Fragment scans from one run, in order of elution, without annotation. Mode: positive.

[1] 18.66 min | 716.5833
713.630	47
578.608	47
577.610	209
576.604	740
575.597	999
572.565	97
550.596	64
529.308	43
457.288	49
444.370	64
339.347	152
338.226	46
320.208	45
312.331	45
311.308	43
280.310	93
280.094	47
267.251	59
265.298	116
247.289	82
237.259	98
227.108	48
219.243	67
206.900	47
185.107	50
181.183	46
177.190	56
164.030	95
149.153	71
142.958	43
141.147	42
137.159	57
121.123	80
120.984	72
107.105	96
95.103	66

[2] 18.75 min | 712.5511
682.330	72
670.562	206
669.562	349
659.914	99
575.606	999
572.576	220
571.568	428
550.584	198
549.578	380
506.678	60
446.268	65
435.045	71
431.265	74
356.114	61
351.279	69
332.182	64
321.156	68
316.060	78
311.313	75
281.112	62
242.153	69
237.261	100
219.251	76
182.050	65
165.191	68
164.036	442
142.963	60
139.172	62
139.001	60
137.072	73
135.141	74
127.133	62
121.117	77
120.984	262
109.113	60
97.078	60

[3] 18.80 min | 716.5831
713.607	29
670.573	23
578.614	49
577.614	173
576.604	369
575.596	999
551.587	22
550.584	25
339.345	28
311.309	33
280.310	61
265.293	53
237.256	36
164.037	36
163.174	25
149.156	35
135.140	42
121.120	25
120.986	39
112.115	30
111.135	36
97.116	27
95.101	30

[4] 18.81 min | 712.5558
671.570	50
670.581	98
669.556	270
589.567	48
576.593	82
575.598	999
575.524	41
573.571	98
572.559	113
571.562	454
551.594	72
550.576	137
549.581	234
451.305	31
443.375	31
415.295	60
413.280	49
371.234	34
367.160	35
339.342	61
321.322	34
308.340	33
292.722	31
285.211	34
280.316	34
265.302	58
237.263	155
164.034	439
163.173	33
149.158	100
141.115	40
135.149	44
121.124	68
120.986	170
113.154	38
95.103	53

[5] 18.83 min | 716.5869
713.611	28
670.546	24
578.617	30
577.608	141
576.600	460
575.598	999
573.574	25
572.579	45
551.574	24
550.578	43
340.357	21
339.349	22
311.307	39
281.313	29
280.307	40
266.300	30
265.295	67
265.154	24
247.281	28
238.264	51
237.262	122
219.248	29
166.042	21
164.036	32
135.139	59
121.121	53
111.134	27
107.106	22

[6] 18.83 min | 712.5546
671.567	37
670.555	77
669.557	166
667.567	35
576.604	42
575.600	999
572.572	87
571.562	434
571.456	34
550.592	268
549.577	332
442.095	33
415.290	34
414.275	50
413.283	73
391.346	34
311.304	38
300.072	32
281.233	33
280.307	66
265.294	80
256.089	31
219.248	66
197.107	38
177.188	52
164.034	568
160.073	34
149.155	92
138.999	36
135.139	52
123.136	33
121.116	32
120.985	278
119.139	31
109.120	115
95.103	85

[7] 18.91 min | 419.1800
417.327	34
417.181	46
401.376	34
401.184	36
385.302	34
384.165	41
381.350	168
375.207	42
293.122	34
291.208	33
284.208	35
284.150	34
283.177	375
266.147	50
242.178	38
242.124	36
222.112	34
221.134	38
220.132	161
220.035	36
197.117	42
190.122	51
187.110	38
171.091	38
166.110	41
149.122	42
147.136	245
138.047	40
137.047	999
136.057	57
131.952	41
130.108	216
129.123	44
129.106	50
117.018	45
111.064	41

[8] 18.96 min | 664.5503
622.139	205
606.585	54
549.229	54
525.567	78
524.562	308
523.560	999
521.541	152
508.165	57
415.209	50
395.272	54
383.254	62
377.998	78
365.273	55
362.078	70
358.202	57
340.197	72
316.764	54
307.274	58
305.212	66
301.139	52
283.070	58
254.150	50
253.135	58
252.267	70
251.065	70
250.158	60
239.282	128
211.244	100
209.149	84
195.171	54
195.125	80
180.129	60
138.098	57
135.101	74
123.139	76
109.124	132

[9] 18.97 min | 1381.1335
712.676	22
712.601	53
693.631	23
692.633	37
691.626	198
690.626	759
575.612	24
552.591	22
551.627	36
551.584	46
550.583	299
549.582	999
454.378	47
280.311	38

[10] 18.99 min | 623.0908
558.113	264
541.100	140
540.099	999
479.073	45
478.070	348
476.072	268
458.062	50
456.066	183
416.044	139
414.046	171
412.056	37
396.035	52
394.039	258
392.039	47
374.032	37
354.017	49
352.020	96
334.007	40
332.011	127
291.989	64
290.978	35
289.992	69
274.975	38
269.982	62
249.023	39
126.013	54

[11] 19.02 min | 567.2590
564.474	481
564.402	233
525.284	198
521.267	280
478.286	206
477.286	999
475.265	191
426.131	261
341.970	336
339.961	313
327.272	206
323.204	213
315.995	411
313.987	607
311.987	208
310.362	759
309.084	210
299.990	513
296.966	220
295.995	275
295.969	264
293.972	191
283.994	289
283.094	191
282.333	422
281.972	273
269.176	292
249.200	203
215.124	201
181.085	278
180.076	210
175.081	208
164.952	317
158.991	229
136.086	198
118.113	385

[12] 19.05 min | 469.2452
425.183	556
402.288	636
380.076	629
375.258	653
370.220	540
365.216	636
358.307	540
349.096	572
346.294	604
332.054	838
311.171	580
286.195	564
283.247	580
281.131	548
237.200	685
231.033	693
229.144	548
229.097	782
228.174	548
221.183	613
209.122	564
195.167	661
193.164	564
190.039	604
155.040	580
137.082	733
124.056	999
119.065	613
111.099	742

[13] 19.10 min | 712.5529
671.565	34
670.555	95
669.561	241
589.572	41
576.615	30
575.598	999
572.564	163
571.565	444
551.582	47
550.582	134
549.583	422
434.310	23
415.304	26
413.276	43
365.260	22
339.346	52
311.310	47
308.357	28
280.306	58
265.296	87
247.281	29
239.270	25
237.258	121
182.047	25
177.198	31
164.036	472
163.176	34
153.152	24
149.158	57
146.019	42
137.155	38
135.139	31
123.136	34
120.984	150
109.121	24
95.099	40

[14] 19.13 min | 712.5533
671.568	49
670.589	45
670.550	38
669.560	210
576.608	30
575.601	999
572.564	110
571.567	315
551.583	39
550.586	118
549.581	394
433.298	25
415.269	27
414.276	22
413.278	64
339.347	38
313.333	27
311.308	65
308.343	32
280.305	60
265.297	51
247.289	28
239.280	26
237.257	41
219.240	56
191.215	20
182.048	40
164.036	496
146.020	30
138.999	21
125.155	21
121.122	24
120.986	276
109.122	24
107.106	21
97.119	33

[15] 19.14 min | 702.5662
700.649	57
699.921	66
659.516	57
603.872	59
563.608	138
563.158	61
562.587	594
561.581	999
539.822	75
513.348	63
441.264	58
357.224	65
338.318	59
335.342	81
326.359	82
325.315	131
323.181	115
321.293	64
310.380	67
294.327	82
251.282	146
239.278	58
239.161	63
237.252	65
233.258	126
215.117	71
213.144	56
209.227	60
186.109	68
173.114	62
163.165	95
151.170	81
137.153	63
123.061	56
116.093	57
97.116	86

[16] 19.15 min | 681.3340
679.569	360
679.531	319
663.569	259
663.252	247
657.427	326
636.389	341
635.362	443
607.851	360
607.479	269
592.383	582
591.373	999
589.364	303
589.312	237
566.302	275
465.276	414
397.259	240
388.263	379
353.280	414
338.121	259
310.216	357
287.197	408
287.076	237
270.282	465
259.090	253
256.135	288
240.226	278
211.092	262
207.102	332
198.186	247
195.100	515
182.051	272
173.107	357
169.112	240
137.080	272
124.074	285
112.091	322

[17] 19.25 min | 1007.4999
1005.582	41
961.556	50
859.310	44
847.380	40
760.598	52
735.596	75
734.591	211
714.618	50
712.594	97
712.411	37
691.622	55
690.628	75
624.117	44
604.614	38
576.608	41
552.590	48
551.596	154
550.585	425
549.578	999
485.277	38
436.355	48
380.055	38
313.272	42
294.267	74
289.249	58
284.002	40
282.889	41
282.322	38
261.015	38
239.278	124
200.129	42
181.118	46
164.031	44
120.990	38
103.141	67
99.097	48

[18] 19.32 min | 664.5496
622.128	96
551.410	70
525.569	110
524.564	468
523.558	999
523.154	64
521.551	113
420.389	64
381.256	57
369.223	59
365.256	138
335.203	73
325.247	76
325.005	71
319.258	78
317.114	56
313.315	96
310.128	71
295.280	75
286.287	57
285.296	64
284.306	68
269.189	61
254.301	66
253.062	79
239.277	135
217.189	56
211.242	57
209.120	66
203.130	103
165.145	76
149.181	66
136.081	99
114.082	58
109.118	69
95.101	159

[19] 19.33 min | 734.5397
730.772	136
695.563	154
681.574	119
597.584	318
592.638	402
591.630	999
575.599	455
549.577	154
480.315	152
478.308	318
437.277	142
435.251	131
415.285	132
414.284	171
413.281	311
405.119	131
371.225	140
358.201	166
301.267	319
299.249	184
277.269	133
265.300	190
233.214	259
221.155	126
207.167	136
187.164	126
186.022	251
179.134	126
168.010	156
164.033	243
163.103	123
138.120	154
137.081	176
133.091	135
117.110	238
95.103	123

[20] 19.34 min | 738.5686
736.605	456
735.698	89
735.598	479
735.482	123
697.579	125
696.578	218
695.576	316
599.594	324
598.589	536
597.582	999
577.618	105
576.607	203
575.599	640
500.318	109
450.212	89
425.201	102
420.099	109
413.275	174
383.361	97
323.329	93
253.099	111
247.284	98
245.027	92
216.062	93
200.132	115
186.015	107
164.035	852
162.163	89
155.891	129
146.021	134
137.164	108
133.114	88
124.957	99
121.004	109
120.985	327
97.118	97

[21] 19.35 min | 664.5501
661.556	48
622.135	74
525.566	165
524.564	282
523.557	999
523.459	43
523.232	46
522.550	57
521.534	109
500.344	43
486.311	49
421.254	66
391.068	55
379.273	43
351.264	67
323.749	50
314.325	46
313.326	98
305.082	43
284.303	68
282.325	60
270.151	46
254.286	56
251.163	50
239.274	112
237.152	55
234.024	51
211.239	124
207.134	72
164.957	52
159.145	51
149.164	43
149.046	50
136.085	42
123.135	71
109.117	59

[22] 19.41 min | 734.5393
731.747	177
695.586	292
691.533	256
673.319	187
597.581	597
593.650	156
592.638	417
591.633	957
575.602	547
549.571	369
543.346	166
511.327	211
480.345	224
478.303	999
453.358	156
433.364	185
415.304	203
413.265	162
366.195	151
355.307	151
319.217	194
310.356	196
302.218	217
299.250	377
279.312	177
267.161	155
238.139	196
187.179	175
180.013	160
168.007	669
164.034	803
146.020	156
143.127	185
133.102	151
121.083	221
95.094	151

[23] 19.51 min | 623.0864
559.116	53
558.106	314
541.096	78
540.096	999
478.066	405
476.069	201
458.062	73
456.062	215
416.040	129
414.045	171
412.051	50
396.033	51
394.035	231
374.029	43
354.011	48
352.017	66
332.007	134
311.998	60
289.991	75
269.982	40

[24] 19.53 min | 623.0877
559.115	45
558.112	312
541.101	92
540.096	999
479.073	45
478.069	406
476.078	277
458.060	64
456.065	189
416.045	128
414.045	167
396.031	77
394.036	265
392.037	48
374.030	44
354.018	40
353.003	41
352.017	98
332.009	142
330.020	58
312.001	49
290.975	71
289.993	52
287.998	66

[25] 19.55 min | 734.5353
731.524	274
695.581	574
657.340	222
598.578	261
597.602	592
597.547	292
592.635	471
591.628	999
575.598	709
521.446	277
511.484	224
491.206	247
478.305	290
437.268	306
435.253	288
415.275	304
414.279	324
413.275	704
375.189	224
366.375	224
347.150	244
335.357	265
301.262	382
299.243	384
280.277	238
250.220	238
239.275	468
186.021	857
168.007	912
164.033	548
163.997	290
122.130	240
121.120	286
120.984	302
119.136	240
95.097	224

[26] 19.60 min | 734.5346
732.577	261
731.772	224
714.585	240
695.568	670
692.529	261
597.590	574
592.636	952
591.640	999
575.587	682
554.109	247
549.578	399
483.203	236
481.318	408
478.306	497
458.347	266
430.907	222
415.288	682
414.282	224
413.274	705
349.109	247
333.261	233
323.377	271
299.269	264
295.207	222
236.209	280
227.230	210
225.152	257
223.243	210
203.048	233
186.022	882
177.013	238
168.021	343
164.036	607
120.985	219
98.121	285
97.123	315

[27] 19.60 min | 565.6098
563.507	66
503.607	54
462.340	60
409.254	54
348.174	51
343.989	64
339.991	54
337.975	56
337.386	56
331.174	56
327.389	226
321.298	56
315.990	102
312.369	121
311.371	144
310.361	559
309.378	135
300.357	54
299.355	347
295.990	92
294.994	64
284.330	101
283.334	112
282.323	999
281.347	99
272.035	60
267.167	55
248.130	59
238.257	54
235.244	54
217.129	74
203.143	81
167.101	51
136.144	59
126.082	74
123.102	54

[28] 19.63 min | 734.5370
700.239	171
691.546	264
597.578	999
592.644	559
591.626	484
575.595	674
549.580	529
545.336	220
480.311	220
479.313	224
478.313	736
415.298	236
413.282	456
394.986	196
347.272	210
345.160	206
314.339	171
301.256	497
300.254	212
299.249	272
293.077	228
291.237	186
277.265	182
244.002	172
220.177	174
206.235	208
203.149	204
195.163	174
186.021	672
168.006	442
164.038	295
142.972	347
140.131	198
120.987	206
97.115	172
95.106	295

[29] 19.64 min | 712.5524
671.565	67
670.563	178
669.559	380
589.571	62
576.604	57
575.601	841
573.570	83
572.567	262
571.566	695
551.597	84
550.583	250
549.575	906
433.303	43
415.289	110
413.278	130
311.308	29
265.297	59
239.277	69
237.260	95
182.049	62
177.193	38
164.035	999
163.172	31
151.174	42
149.153	46
146.021	46
138.999	80
137.155	43
135.138	64
123.136	87
121.119	49
120.986	471
111.132	39
109.119	36
97.115	38
95.100	65

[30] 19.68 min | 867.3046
865.673	71
863.581	64
850.352	78
734.611	57
655.497	58
598.137	102
573.617	55
564.532	58
555.101	284
554.098	999
554.036	96
518.870	54
433.064	59
429.327	68
423.202	59
387.103	60
383.163	71
382.238	58
379.994	56
361.078	61
340.209	54
334.191	56
320.177	61
303.135	62
291.306	83
280.261	58
253.146	144
245.157	77
231.180	55
204.166	71
195.172	53
147.130	106
141.115	79
120.034	70
103.093	124
100.099	125

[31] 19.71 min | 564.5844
562.476	125
561.495	113
517.357	132
475.284	95
441.249	80
375.283	84
359.097	92
351.233	71
340.303	74
333.332	76
328.391	89
327.379	174
319.361	183
315.994	71
311.364	293
310.361	874
309.369	74
300.357	71
299.353	377
297.987	120
283.333	228
282.325	999
281.348	261
277.283	82
262.182	79
210.230	94
189.192	80
179.137	77
173.114	109
151.169	82
137.107	84
132.999	91
123.134	119
123.104	117
111.129	77
109.117	142

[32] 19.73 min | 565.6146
520.457	60
477.307	99
393.238	62
356.180	81
339.978	62
327.391	176
319.349	143
314.990	47
311.371	107
310.360	674
306.260	48
300.350	46
299.354	211
292.253	46
284.326	61
283.328	187
282.325	999
282.188	54
281.341	119
256.001	52
243.209	78
239.181	45
219.260	49
209.237	51
207.251	45
203.202	45
169.032	46
165.109	45
163.159	61
152.087	66
151.135	49
133.127	54
125.113	51
113.141	68
111.138	62
95.098	94

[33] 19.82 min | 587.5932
531.300	541
523.406	486
474.299	554
469.270	493
461.290	623
414.065	807
399.230	520
359.377	472
359.089	568
358.362	527
353.157	493
339.195	541
322.362	760
319.275	691
311.196	753
306.300	520
304.130	623
294.129	506
279.162	602
259.201	513
257.254	663
238.208	800
232.093	513
222.133	657
218.139	554
216.209	643
215.164	684
210.225	500
204.107	493
181.123	821
173.106	582
150.114	999
143.130	486
132.086	493
125.156	616
121.122	479

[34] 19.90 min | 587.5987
585.559	341
584.367	562
552.530	277
462.190	357
461.354	329
444.458	289
436.261	385
390.249	365
385.252	401
358.364	353
355.184	385
354.248	369
332.009	369
319.117	269
305.297	393
301.230	465
300.002	461
297.015	369
295.160	297
289.253	273
287.209	289
272.161	345
271.160	999
265.063	297
247.209	325
232.039	313
229.198	297
227.242	377
227.009	345
211.132	269
205.153	329
201.078	341
168.036	293
167.172	277
101.068	357
96.059	289

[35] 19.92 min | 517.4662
515.424	999
515.332	565
515.284	517
515.227	517
484.410	475
463.379	572
444.410	744
441.318	489
422.271	496
419.343	662
418.174	668
417.311	496
374.334	668
361.167	607
347.263	510
347.239	462
346.238	531
338.163	538
327.144	613
316.208	517
299.088	668
296.220	517
270.129	469
255.265	613
233.054	655
222.158	758
193.114	510
181.110	579
143.103	551
133.121	668
133.101	551
128.128	551
126.080	758
121.116	758
111.060	668
103.034	565

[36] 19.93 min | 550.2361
547.439	232
547.306	352
506.278	315
413.354	211
396.130	209
381.276	222
343.988	294
323.973	204
312.275	206
305.166	242
299.996	488
297.993	242
297.001	300
295.990	284
294.293	302
293.154	247
285.111	244
283.998	249
282.999	332
281.989	999
280.984	252
279.979	675
278.974	357
277.978	684
245.158	252
239.048	211
231.074	428
230.069	468
229.079	222
228.061	206
204.036	244
181.094	222
165.163	277
164.072	393
148.075	531
113.073	514

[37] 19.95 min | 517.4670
515.412	999
514.518	413
459.417	374
455.300	642
451.350	558
439.325	396
430.459	519
381.339	530
343.193	608
333.243	502
297.185	530
293.216	514
281.152	385
273.148	391
266.180	413
264.252	446
260.142	413
255.051	530
249.188	407
234.146	485
223.129	391
205.115	497
197.119	530
195.114	569
181.115	636
178.126	480
177.117	625
160.932	441
156.975	586
152.058	374
149.122	653
135.096	681
133.005	446

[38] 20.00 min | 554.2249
552.281	154
551.725	199
551.269	86
508.283	97
394.124	59
382.357	61
374.148	83
373.138	111
372.157	132
371.160	337
361.085	61
359.095	91
357.133	297
356.128	460
355.128	959
327.258	93
303.072	76
301.111	66
300.112	198
299.987	58
299.110	634
298.994	61
297.132	74
287.064	75
285.989	77
285.055	413
281.976	68
281.094	116
267.050	93
237.145	62
229.084	84
227.068	88
225.077	335
224.098	158
223.101	999
153.024	68

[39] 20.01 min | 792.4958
735.590	421
734.954	53
734.588	999
714.192	53
588.693	49
573.594	73
538.436	47
519.284	50
495.349	51
476.285	47
457.245	56
441.272	53
417.340	50
415.291	105
414.196	50
395.301	49
389.223	50
359.031	80
334.210	55
313.321	67
303.182	48
302.171	50
301.151	55
297.105	58
295.205	49
287.197	53
277.261	49
257.015	66
252.195	49
251.273	53
248.211	55
229.088	60
223.103	64
173.119	68
168.008	138
137.080	61

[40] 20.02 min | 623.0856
559.118	63
558.106	387
541.090	202
540.097	999
479.060	57
478.072	272
476.066	241
458.065	81
456.063	219
416.042	195
414.041	127
412.052	59
396.024	58
394.036	268
392.037	44
374.029	60
354.021	65
353.000	57
352.082	45
352.019	56
337.010	44
332.009	113
311.994	69
309.997	45
292.969	50
291.988	85
289.988	112
285.996	47
274.980	46
269.983	51
267.986	45
265.994	44
126.011	56
124.015	46

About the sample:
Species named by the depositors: Colostethus panamansis
Mass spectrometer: maXis
Study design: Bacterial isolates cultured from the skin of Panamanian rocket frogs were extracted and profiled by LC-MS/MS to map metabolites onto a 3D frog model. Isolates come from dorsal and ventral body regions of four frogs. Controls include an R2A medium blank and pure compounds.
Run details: medium: R2A broth; setting: dorsal skin; extract: ethyl acetate
Project: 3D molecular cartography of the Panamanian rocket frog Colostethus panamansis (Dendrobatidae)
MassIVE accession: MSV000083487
